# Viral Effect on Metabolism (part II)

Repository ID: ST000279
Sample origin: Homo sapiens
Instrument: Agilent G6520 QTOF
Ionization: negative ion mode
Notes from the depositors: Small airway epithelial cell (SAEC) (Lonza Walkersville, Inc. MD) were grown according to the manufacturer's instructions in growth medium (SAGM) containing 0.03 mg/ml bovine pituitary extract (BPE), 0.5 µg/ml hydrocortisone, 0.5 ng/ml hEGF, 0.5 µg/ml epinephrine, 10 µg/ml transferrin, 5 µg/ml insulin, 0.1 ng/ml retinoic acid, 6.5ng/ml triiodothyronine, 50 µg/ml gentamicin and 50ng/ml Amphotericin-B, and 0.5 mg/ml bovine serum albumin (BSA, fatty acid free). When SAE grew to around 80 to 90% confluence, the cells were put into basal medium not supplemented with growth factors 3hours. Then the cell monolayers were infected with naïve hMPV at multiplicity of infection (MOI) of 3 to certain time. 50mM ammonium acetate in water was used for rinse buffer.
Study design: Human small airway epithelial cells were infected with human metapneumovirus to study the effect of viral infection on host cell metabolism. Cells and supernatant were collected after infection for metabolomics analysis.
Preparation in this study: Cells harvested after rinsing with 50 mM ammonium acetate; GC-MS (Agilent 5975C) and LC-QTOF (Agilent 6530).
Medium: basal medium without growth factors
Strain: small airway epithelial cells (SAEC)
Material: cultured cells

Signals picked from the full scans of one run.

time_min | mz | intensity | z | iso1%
3.55 | 215.033 | 2.7e4 | 1 | 10
3.55 | 275.169 | 5.6e3 | - | -
3.57 | 296.135 | 1.7e5 | - | -
3.57 | 179.057 | 1.1e5 | 1 | 7
3.57 | 399.110 | 1.2e4 | 1 | 24
3.57 | 210.075 | 7.3e3 | - | -
3.58 | 297.147 | 4.8e4 | 1 | 22
3.58 | 89.025 | 2.8e4 | - | -
3.58 | 161.046 | 1.1e4 | 1 | 9
3.58 | 337.310 | 5.5e3 | 1 | 30
3.60 | 143.036 | 6.5e3 | - | -
3.63 | 915.594 | 6.7e3 | 1 | 53
3.65 | 913.579 | 6.8e3 | 1 | 48
3.67 | 311.294 | 7.3e3 | 1 | 28
3.70 | 887.565 | 2.6e5 | 1 | 49
3.73 | 885.549 | 9.3e4 | 1 | 51
3.73 | 873.580 | 8.0e3 | 1 | 50
3.73 | 309.279 | 6.8e3 | 1 | 29
3.73 | 871.566 | 5.7e3 | 1 | 53
3.75 | 883.533 | 1.5e4 | 1 | 52
3.78 | 845.552 | 1.1e4 | 1 | 56
3.78 | 249.040 | 6.4e3 | - | -
3.80 | 859.534 | 9.4e4 | 1 | 49
3.80 | 863.562 | 7.9e4 | 1 | 40
3.82 | 861.549 | 1.7e5 | 1 | 48
3.82 | 857.517 | 1.7e4 | 1 | 54
3.82 | 305.248 | 7.3e3 | 1 | 27
3.82 | 307.264 | 6.7e3 | 1 | 24
3.83 | 283.265 | 8.6e5 | 1 | 18
3.83 | 509.349 | 1.2e4 | 1 | 38
3.83 | 847.565 | 9.0e3 | 1 | 48
3.83 | 477.323 | 5.4e3 | - | -
3.85 | 379.251 | 1.1e4 | 1 | 32
3.85 | 495.334 | 5.9e3 | 1 | 40
3.88 | 821.550 | 9.0e3 | 1 | 47
3.90 | 831.502 | 1.4e4 | 1 | 51
3.90 | 819.536 | 6.6e3 | 1 | 50
3.90 | 295.126 | 6.0e3 | - | -
3.92 | 835.533 | 1.3e5 | 1 | 44
3.92 | 833.518 | 1.1e5 | 1 | 46
3.92 | 281.249 | 1.0e5 | 1 | 19
3.92 | 166.051 | 5.9e3 | - | -
3.93 | 269.246 | 1.2e4 | 1 | 21
3.95 | 793.521 | 6.5e3 | 1 | 49
3.97 | 807.502 | 6.0e4 | 1 | 45
3.97 | 279.233 | 1.3e4 | 1 | 21
3.98 | 271.227 | 5.4e3 | 1 | 23
4.00 | 805.486 | 1.5e4 | 1 | 53
4.02 | 297.244 | 2.0e4 | 1 | 23
4.02 | 351.221 | 8.9e3 | 1 | 30
4.03 | 255.234 | 6.4e5 | 1 | 17
4.03 | 481.318 | 1.1e4 | 1 | 35
4.03 | 211.065 | 5.9e3 | - | -
4.03 | 779.470 | 5.5e3 | - | -
4.05 | 467.304 | 5.7e3 | 1 | 32
4.07 | 271.104 | 1.7e4 | - | -
4.07 | 343.144 | 1.5e4 | - | -
4.07 | 234.043 | 1.1e4 | - | -
4.08 | 253.218 | 3.2e4 | 1 | 19
4.08 | 176.045 | 2.8e4 | - | -
4.08 | 509.290 | 1.6e4 | 1 | 34
4.08 | 358.242 | 1.0e4 | 1 | 24
4.08 | 249.050 | 6.3e3 | - | -
4.10 | 116.072 | 2.5e6 | 1 | 6
4.12 | 255.133 | 9.0e4 | - | -
4.12 | 342.147 | 8.0e4 | - | -
4.12 | 343.156 | 1.6e4 | 1 | 34
4.12 | 156.065 | 1.4e4 | - | -
4.12 | 314.105 | 9.8e3 | - | -
4.12 | 394.193 | 5.4e3 | - | -
4.13 | 241.218 | 1.3e4 | 1 | 23
4.15 | 328.143 | 6.7e4 | 1 | 18
4.15 | 247.048 | 1.0e4 | - | -
4.17 | 377.085 | 1.4e5 | - | -
4.17 | 379.082 | 5.1e4 | 1 | 15
4.17 | 256.136 | 1.2e4 | - | -
4.17 | 346.130 | 6.6e3 | - | -
4.17 | 496.143 | 5.9e3 | 1 | 28
4.18 | 458.187 | 2.5e5 | 1 | 21
4.18 | 597.248 | 1.6e4 | - | -
4.20 | 635.294 | 9.7e3 | 1 | 36
4.20 | 619.231 | 5.6e3 | 1 | 33
4.22 | 378.089 | 2.0e4 | - | -
4.25 | 480.169 | 3.8e4 | 1 | 23
4.25 | 227.202 | 3.2e4 | 1 | 17
4.28 | 404.104 | 4.3e4 | 1 | 16
4.28 | 235.044 | 1.4e4 | - | -
4.28 | 822.286 | 9.9e3 | - | -
4.30 | 607.263 | 2.9e4 | 1 | 30
4.32 | 342.113 | 7.4e4 | 1 | 24
4.33 | 299.260 | 7.4e4 | - | -
4.33 | 177.043 | 1.2e4 | - | -
4.33 | 456.173 | 6.9e3 | 1 | 33
4.37 | 341.109 | 5.4e5 | - | -
4.37 | 175.044 | 2.3e5 | - | -
4.37 | 683.224 | 7.0e4 | 1 | 27
4.37 | 249.052 | 6.7e3 | - | -
4.38 | 705.206 | 2.0e4 | 1 | 30
4.38 | 300.263 | 1.5e4 | - | -
4.38 | 502.151 | 7.8e3 | - | -
4.40 | 401.129 | 4.0e4 | 1 | 17
4.45 | 363.091 | 4.2e4 | - | -
4.48 | 399.073 | 6.0e3 | - | -
4.50 | 423.109 | 6.6e3 | 1 | 30
4.52 | 114.057 | 3.7e4 | - | -
4.53 | 221.028 | 1.9e4 | - | -
4.55 | 199.171 | 8.9e3 | 1 | 16
4.55 | 271.089 | 6.7e3 | - | -
4.57 | 193.054 | 2.0e4 | - | -
4.72 | 249.044 | 6.3e3 | - | -
4.73 | 164.072 | 3.5e4 | - | -
4.73 | 148.044 | 2.0e4 | 1 | 11
4.75 | 253.075 | 8.9e3 | - | -
4.83 | 1176.235 | 5.9e3 | 1 | 41
4.87 | 203.083 | 9.6e4 | - | -
4.93 | 225.071 | 1.5e4 | - | -
4.93 | 204.086 | 1.5e4 | - | -
4.93 | 1152.709 | 5.9e3 | - | -
4.97 | 253.120 | 8.1e3 | - | -
5.05 | 271.085 | 7.2e3 | - | -
5.08 | 1151.705 | 9.7e3 | - | -
5.18 | 157.124 | 1.7e4 | 1 | 13
5.27 | 138.020 | 7.2e3 | - | -
5.27 | 253.021 | 5.3e3 | - | -
5.40 | 129.057 | 1.5e4 | - | -
5.40 | 599.320 | 9.7e3 | - | -
5.52 | 280.983 | 6.0e3 | - | -
5.53 | 249.036 | 6.6e3 | - | -
5.57 | 130.993 | 6.3e3 | - | -
5.63 | 247.054 | 1.6e4 | - | -
5.65 | 230.988 | 6.5e3 | - | -
5.78 | 135.032 | 7.8e3 | - | -
5.92 | 233.046 | 1.7e4 | - | -
6.00 | 840.574 | 6.2e3 | - | -
6.00 | 842.589 | 5.7e3 | - | -
6.00 | 116.963 | 5.6e3 | - | -
6.02 | 180.992 | 6.5e3 | - | -
6.12 | 255.028 | 6.2e3 | - | -
6.13 | 188.940 | 6.1e3 | - | -
6.17 | 267.076 | 8.9e3 | 1 | 20
6.20 | 812.543 | 1.8e4 | 1 | 50
6.22 | 248.972 | 1.5e4 | - | -
6.22 | 814.557 | 1.2e4 | 1 | 47
6.25 | 180.067 | 1.2e4 | 1 | 18
6.28 | 810.526 | 1.1e4 | 1 | 49
6.40 | 808.509 | 5.4e3 | - | -
6.47 | 788.543 | 6.9e4 | 1 | 44
6.52 | 786.528 | 4.6e4 | 1 | 46
6.52 | 784.511 | 6.5e3 | 1 | 49
6.55 | 343.094 | 1.3e4 | - | -
6.57 | 329.086 | 1.1e4 | - | -
6.58 | 146.065 | 4.7e4 | - | -
6.58 | 314.115 | 2.3e4 | - | -
6.60 | 649.214 | 1.0e4 | 1 | 30
6.60 | 109.041 | 6.8e3 | - | -
6.63 | 481.163 | 3.2e4 | 1 | 21
6.65 | 313.113 | 1.7e5 | - | -
6.65 | 127.051 | 6.7e4 | - | -
6.67 | 145.062 | 7.6e5 | - | -
6.67 | 671.196 | 6.6e3 | - | -
6.68 | 761.515 | 2.3e4 | 1 | 31
6.72 | 128.037 | 2.2e4 | - | -
6.72 | 503.144 | 1.7e4 | 1 | 21
6.72 | 147.066 | 6.6e3 | - | -
6.73 | 760.512 | 5.3e4 | - | -
6.73 | 357.128 | 2.2e4 | 1 | 19
6.75 | 335.094 | 3.6e4 | - | -
6.77 | 782.493 | 6.1e3 | 1 | 53
6.78 | 759.499 | 8.4e3 | - | -
6.83 | 758.496 | 1.8e4 | - | -
6.87 | 164.036 | 7.4e3 | - | -
6.97 | 242.076 | 8.0e3 | - | -
7.03 | 732.480 | 1.1e4 | - | -
7.10 | 375.120 | 5.4e3 | - | -
7.27 | 286.102 | 1.3e4 | - | -
7.37 | 313.000 | 5.4e3 | - | -
7.42 | 273.008 | 1.3e4 | - | -
7.42 | 336.097 | 5.3e3 | - | -
7.53 | 118.051 | 1.4e4 | - | -
7.70 | 257.048 | 8.7e3 | - | -
7.72 | 463.040 | 7.5e3 | - | -
7.73 | 344.095 | 6.3e3 | - | -
7.75 | 167.044 | 8.6e4 | 1 | 7
7.77 | 547.115 | 7.6e3 | - | -
7.78 | 263.033 | 6.5e3 | - | -
7.80 | 154.062 | 7.9e4 | - | -
7.80 | 417.097 | 6.3e3 | - | -
7.82 | 227.065 | 6.8e4 | - | -
7.82 | 357.076 | 2.6e4 | - | -
7.82 | 322.113 | 2.1e4 | - | -
7.83 | 525.126 | 1.2e4 | 1 | 23
7.87 | 272.086 | 1.1e4 | - | -
7.87 | 395.114 | 9.3e3 | - | -
7.88 | 155.065 | 7.7e3 | - | -
7.90 | 331.049 | 1.1e4 | - | -
7.90 | 228.068 | 6.3e3 | - | -
7.92 | 397.070 | 9.4e3 | - | -
7.93 | 249.047 | 2.5e4 | - | -
7.95 | 341.155 | 7.6e3 | 1 | 22
7.97 | 309.071 | 1.7e4 | 1 | 17
7.98 | 391.071 | 6.3e3 | - | -
8.05 | 257.069 | 1.7e4 | - | -
8.05 | 89.025 | 8.9e3 | - | -
8.05 | 131.046 | 6.6e3 | - | -
8.07 | 371.069 | 7.0e3 | - | -
8.10 | 289.066 | 8.1e3 | - | -
8.13 | 225.003 | 5.5e3 | - | -
8.17 | 203.021 | 1.9e4 | 1 | 7
8.17 | 171.027 | 9.0e3 | - | -
8.17 | 246.981 | 7.5e3 | - | -
8.18 | 176.984 | 1.2e4 | 1 | 11
8.18 | 330.980 | 5.6e3 | - | -
8.22 | 181.001 | 6.7e3 | - | -
8.22 | 146.983 | 5.7e3 | - | -
8.23 | 223.020 | 6.0e3 | - | -
8.25 | 131.081 | 6.6e3 | - | -
8.25 | 253.069 | 6.1e3 | - | -
8.25 | 255.107 | 5.3e3 | - | -
8.27 | 305.023 | 6.8e3 | - | -
8.28 | 173.104 | 2.0e4 | 1 | 12
8.33 | 212.021 | 6.9e3 | - | -
8.63 | 414.141 | 1.1e4 | 1 | 22
8.67 | 392.160 | 8.1e3 | - | -
8.72 | 349.104 | 9.3e3 | - | -
8.73 | 579.162 | 5.4e3 | 1 | 30
8.93 | 377.050 | 9.1e3 | - | -
9.02 | 374.989 | 6.9e3 | 1 | 16
9.05 | 317.031 | 1.9e4 | - | -
9.35 | 357.011 | 7.7e3 | - | -
9.37 | 116.972 | 8.3e3 | - | -
9.37 | 788.961 | 6.7e3 | 1 | 25
9.42 | 991.084 | 7.2e3 | - | -
9.48 | 528.880 | 6.1e3 | - | -
9.52 | 931.128 | 8.6e3 | - | -
9.57 | 414.962 | 7.7e3 | - | -
9.65 | 731.002 | 1.1e4 | - | -
9.65 | 160.842 | 9.5e3 | - | -
9.65 | 195.810 | 6.7e3 | - | -
9.67 | 673.044 | 2.0e4 | - | -
9.67 | 261.060 | 1.0e4 | - | -
9.67 | 299.052 | 7.2e3 | - | -
9.68 | 615.085 | 2.8e4 | - | -
9.68 | 412.963 | 2.2e4 | - | -
9.68 | 472.919 | 8.9e3 | - | -
9.70 | 355.005 | 3.2e4 | - | -
9.70 | 162.839 | 9.0e3 | - | -
9.72 | 933.125 | 9.9e3 | - | -
9.72 | 729.005 | 8.0e3 | - | -
9.72 | 732.999 | 6.5e3 | - | -
9.73 | 247.041 | 2.5e4 | 1 | 14
9.73 | 410.966 | 2.0e4 | - | -
9.73 | 671.046 | 1.7e4 | - | -
9.73 | 470.922 | 1.5e4 | 1 | 14
9.73 | 468.925 | 1.2e4 | - | -
9.75 | 613.088 | 3.7e4 | - | -
9.75 | 617.083 | 7.1e3 | - | -
9.77 | 955.972 | 6.6e3 | 1 | 24
9.78 | 353.008 | 4.4e4 | 1 | 11
9.78 | 675.041 | 7.9e3 | - | -
9.78 | 92.928 | 7.0e3 | - | -
9.82 | 186.045 | 1.2e4 | - | -
9.82 | 197.807 | 8.1e3 | - | -
9.87 | 295.050 | 3.3e5 | - | -
9.87 | 187.042 | 4.6e4 | 1 | 8
9.88 | 297.047 | 1.2e5 | - | -
9.88 | 616.087 | 6.3e3 | - | -
9.92 | 296.052 | 3.4e4 | - | -
9.93 | 298.050 | 1.3e4 | - | -
9.93 | 614.091 | 8.6e3 | - | -
10.02 | 555.129 | 6.6e4 | - | -
10.02 | 557.126 | 3.0e4 | 1 | 22
10.05 | 873.169 | 1.6e4 | 1 | 37
10.05 | 311.024 | 6.2e3 | - | -
10.07 | 556.132 | 1.4e4 | - | -
10.10 | 875.167 | 1.4e4 | - | -
10.10 | 1133.250 | 7.5e3 | 1 | 44
10.12 | 815.210 | 3.6e4 | 1 | 32
10.15 | 1075.291 | 1.3e4 | 1 | 49
10.15 | 319.028 | 6.6e3 | - | -
10.17 | 497.171 | 5.4e5 | 1 | 20
10.18 | 203.057 | 5.5e3 | - | -
10.23 | 577.111 | 9.0e3 | 1 | 25
10.25 | 1020.334 | 5.5e3 | 1 | 42
10.27 | 757.252 | 9.1e4 | 1 | 32
10.27 | 995.351 | 1.0e4 | 1 | 41
10.28 | 1017.333 | 5.1e4 | 1 | 43
10.28 | 773.225 | 6.3e3 | - | -
10.30 | 475.189 | 1.9e5 | 1 | 22
10.30 | 513.144 | 1.2e4 | - | -
10.30 | 1033.306 | 5.4e3 | - | -
10.32 | 601.155 | 7.6e3 | - | -
10.33 | 237.091 | 3.3e6 | 1 | 10
10.33 | 319.094 | 1.4e5 | 1 | 13
10.33 | 401.096 | 2.8e4 | - | -
10.33 | 579.171 | 1.6e4 | 1 | 25
10.38 | 519.154 | 4.0e4 | - | -
10.38 | 405.177 | 1.7e4 | 1 | 21
10.38 | 779.233 | 1.7e4 | 1 | 32
10.38 | 261.068 | 8.6e3 | 1 | 17
10.38 | 1039.314 | 7.6e3 | 1 | 47
10.38 | 235.074 | 7.4e3 | - | -
10.38 | 411.056 | 6.1e3 | 1 | 26
10.38 | 402.100 | 5.3e3 | - | -
10.40 | 863.217 | 8.0e3 | 1 | 33
10.40 | 483.100 | 7.4e3 | 1 | 22
10.40 | 337.051 | 5.4e3 | - | -
10.42 | 388.116 | 1.8e4 | 1 | 20
10.42 | 423.078 | 9.6e3 | - | -
10.42 | 335.068 | 5.5e3 | - | -
10.43 | 259.073 | 1.2e5 | 1 | 10
10.43 | 341.076 | 2.7e4 | - | -
10.43 | 520.157 | 8.6e3 | - | -
10.45 | 449.162 | 3.5e4 | 1 | 24
10.45 | 603.138 | 8.3e3 | 1 | 26
10.47 | 541.139 | 1.1e4 | - | -
10.47 | 427.160 | 8.0e3 | - | -
10.48 | 625.118 | 8.0e3 | 1 | 26
10.50 | 299.065 | 1.6e4 | - | -
10.52 | 365.038 | 1.4e4 | 1 | 15
10.53 | 381.065 | 5.4e3 | - | -
10.55 | 145.099 | 6.9e4 | - | -
10.55 | 257.050 | 1.2e4 | - | -
10.58 | 405.031 | 6.0e3 | - | -
10.60 | 185.092 | 5.3e3 | - | -
10.62 | 305.026 | 6.0e3 | - | -
10.62 | 146.101 | 6.0e3 | - | -
10.63 | 227.102 | 1.7e4 | 1 | 14
10.63 | 210.039 | 7.2e3 | - | -
10.67 | 129.040 | 1.3e4 | - | -
10.70 | 142.021 | 6.2e3 | - | -
10.72 | 128.036 | 2.0e5 | - | -
10.72 | 246.982 | 1.1e4 | - | -
10.72 | 150.018 | 1.1e4 | - | -
10.73 | 340.107 | 1.9e4 | - | -
10.73 | 181.005 | 7.5e3 | - | -
10.73 | 328.985 | 6.7e3 | - | -
10.80 | 141.018 | 1.2e5 | - | -
10.92 | 188.940 | 1.2e4 | - | -
10.92 | 289.075 | 6.3e3 | - | -
10.92 | 223.021 | 6.0e3 | - | -
11.00 | 198.966 | 5.7e3 | - | -
11.08 | 59.016 | 3.4e4 | - | -
11.10 | 116.966 | 5.6e3 | - | -
11.13 | 176.985 | 2.0e4 | 1 | 10
11.23 | 204.914 | 7.3e3 | - | -
11.48 | 254.960 | 5.4e3 | - | -
11.90 | 156.992 | 1.1e4 | - | -
11.95 | 135.032 | 6.3e3 | - | -
11.97 | 176.047 | 2.2e4 | - | -
12.00 | 581.369 | 1.0e4 | - | -
12.17 | 459.311 | 8.1e3 | - | -
12.20 | 177.042 | 9.8e3 | - | -
12.20 | 511.325 | 8.0e3 | - | -
12.21 | 175.045 | 1.8e5 | - | -
12.31 | 285.047 | 8.2e3 | - | -
12.38 | 253.021 | 6.2e3 | - | -
12.46 | 195.053 | 1.2e4 | 1 | 9
12.48 | 487.284 | 1.1e4 | - | -
12.50 | 249.038 | 8.4e3 | - | -
12.50 | 515.295 | 6.0e3 | - | -
12.53 | 489.284 | 7.8e3 | - | -
12.55 | 357.223 | 5.8e3 | 1 | 23
12.56 | 136.938 | 5.8e3 | - | -
12.56 | 514.300 | 5.8e3 | - | -
12.58 | 172.959 | 3.1e4 | - | -
12.60 | 217.005 | 2.8e4 | 1 | 8
12.60 | 174.992 | 5.4e3 | - | -
12.68 | 333.060 | 6.3e3 | - | -
12.73 | 249.029 | 6.1e3 | - | -
12.76 | 416.270 | 9.5e3 | - | -
12.78 | 461.286 | 5.5e3 | - | -
12.80 | 204.914 | 9.9e3 | - | -
12.80 | 188.940 | 7.5e3 | - | -
12.80 | 122.969 | 7.5e3 | - | -
12.83 | 233.047 | 6.9e3 | - | -
12.83 | 390.255 | 5.9e3 | - | -
12.86 | 138.943 | 7.6e3 | - | -
12.88 | 249.027 | 6.3e3 | - | -
12.88 | 447.273 | 5.8e3 | - | -
12.98 | 154.013 | 1.2e4 | - | -
13.00 | 132.031 | 4.4e4 | 1 | 6
13.06 | 301.066 | 8.7e3 | - | -
13.08 | 208.021 | 7.4e3 | - | -
13.08 | 223.995 | 6.4e3 | - | -
13.10 | 184.002 | 2.8e4 | 1 | 9
13.10 | 359.044 | 1.2e4 | 1 | 18
13.10 | 390.992 | 6.0e3 | - | -
13.11 | 146.047 | 7.2e5 | 1 | 6
13.11 | 315.081 | 8.7e4 | 1 | 14
13.11 | 128.036 | 7.8e4 | 1 | 8
13.11 | 168.028 | 7.6e4 | 1 | 7
13.11 | 331.053 | 4.5e4 | 1 | 13
13.11 | 353.034 | 3.1e4 | 1 | 13
13.11 | 337.062 | 3.1e4 | 1 | 13
13.11 | 375.018 | 1.4e4 | 1 | 15
13.11 | 544.050 | 6.1e3 | 1 | 22
13.13 | 102.057 | 8.4e3 | - | -
13.13 | 369.007 | 8.4e3 | - | -
13.15 | 202.004 | 5.9e3 | - | -
13.16 | 831.136 | 9.7e3 | 1 | 32
